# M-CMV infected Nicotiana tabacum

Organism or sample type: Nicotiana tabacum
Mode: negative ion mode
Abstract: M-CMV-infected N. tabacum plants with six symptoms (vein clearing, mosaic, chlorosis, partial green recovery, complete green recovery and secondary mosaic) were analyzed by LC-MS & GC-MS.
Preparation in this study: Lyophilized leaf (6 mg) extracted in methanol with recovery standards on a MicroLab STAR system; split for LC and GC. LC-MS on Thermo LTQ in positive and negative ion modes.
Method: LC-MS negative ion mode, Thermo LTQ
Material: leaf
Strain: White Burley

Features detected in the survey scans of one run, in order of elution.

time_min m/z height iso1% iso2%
5.92 859.2 4.4e4 - -
5.92 660.8 1.1e4 - -
5.92 570.2 1.1e4 23 -
5.92 353.2 8.8e3 - -
5.92 541.5 6.4e3 - -
5.92 669.6 5.4e3 - -
5.92 556.3 4.9e3 35 -
5.93 480.5 1.6e5 35 6
5.93 831.0 1.8e4 - -
5.93 542.1 1.4e4 39 -
5.93 396.5 7.8e3 - -
5.93 807.3 5.4e3 - -
5.94 599.4 2.6e4 39 12
5.94 329.5 5.5e3 - -
5.94 297.5 5.4e3 - -
5.94 352.9 7.1e3 - -
5.97 736.7 1.2e4 40 19
5.98 807.5 6.2e3 - -
5.99 843.7 2.4e4 - -
6.00 417.5 1.2e4 - -
6.00 405.5 8.5e3 - -
6.00 358.5 5.7e3 - -
6.01 459.6 1.5e4 41 25
6.01 652.8 1.0e4 - -
6.01 804.6 7.3e3 - -
6.02 517.6 4.2e4 45 25
6.02 559.6 4.0e4 51 -
6.02 747.4 2.5e4 49 -
6.02 671.6 1.1e4 51 -
6.02 673.7 7.4e3 - -
6.02 695.6 5.0e3 - -
6.03 837.6 1.1e5 55 22
6.03 834.1 1.0e5 - -
6.03 885.2 5.6e4 33 9
6.03 373.3 1.1e4 - -
6.03 881.6 5.6e3 - -
6.04 883.4 2.9e4 - -
6.04 743.6 2.5e4 - -
6.04 836.3 1.1e4 - -
6.04 907.4 1.0e4 - -
6.04 955.2 6.0e3 - -
6.04 833.5 1.6e4 - -
6.04 106.8 7.8e3 - -
6.04 955.7 4.8e3 - -
6.05 884.1 1.1e5 - -
6.05 350.7 7.2e3 26 -
6.06 809.3 5.3e3 - -
6.07 744.6 1.1e4 - -
6.07 423.5 5.3e3 41 -
6.08 719.6 4.3e4 40 -
6.08 636.7 7.8e3 - -
6.08 746.7 1.7e4 - -
6.11 721.7 5.5e3 - -
6.11 311.5 2.0e4 24 -
6.12 741.6 7.1e4 39 -
6.12 835.2 4.4e4 - -
6.12 409.5 6.2e3 31 -
6.12 400.4 4.9e3 - -
6.13 373.0 7.6e4 24 -
6.13 329.1 4.6e4 20 -
6.13 135.0 2.2e4 - -
6.13 882.6 7.2e3 - -
6.13 367.5 5.1e3 - -
6.14 372.3 1.9e4 - -
6.14 808.3 1.1e4 - -
6.14 328.5 1.0e4 - -
6.15 793.0 7.4e3 - -
6.16 830.9 7.9e3 - -
6.16 357.2 7.7e3 - -
6.17 820.3 4.1e4 - -
6.19 818.7 3.7e4 49 -
6.19 280.4 5.3e3 - -
6.21 643.1 5.2e3 67 -
6.22 372.9 9.7e5 19 3
6.22 255.3 8.2e5 17 2
6.22 815.6 3.2e5 46 -
6.22 90.9 2.0e5 6 -
6.22 793.6 1.6e5 42 19
6.22 659.2 1.6e5 44 -
6.22 328.4 8.8e4 - -
6.22 870.3 4.5e4 44 16
6.22 847.2 1.7e4 38 14
6.23 329.0 6.3e5 19 -
6.23 135.0 1.8e5 5 3
6.23 371.1 2.4e4 - -
6.23 404.5 1.8e4 - -
6.23 861.1 1.8e4 - -
6.23 821.4 1.4e4 45 -
6.23 167.1 8.0e3 17 -
6.23 766.6 7.2e3 46 -
6.23 674.7 6.9e3 47 26
6.23 787.7 5.9e3 59 -
6.23 833.4 5.2e3 - -
6.23 391.1 4.9e3 - -
6.26 869.5 8.3e3 - -
6.27 145.0 2.6e4 - -
6.28 133.0 6.1e3 - -
6.35 165.1 1.2e4 - -
6.35 254.6 6.9e3 - -
6.39 146.0 4.9e3 - -
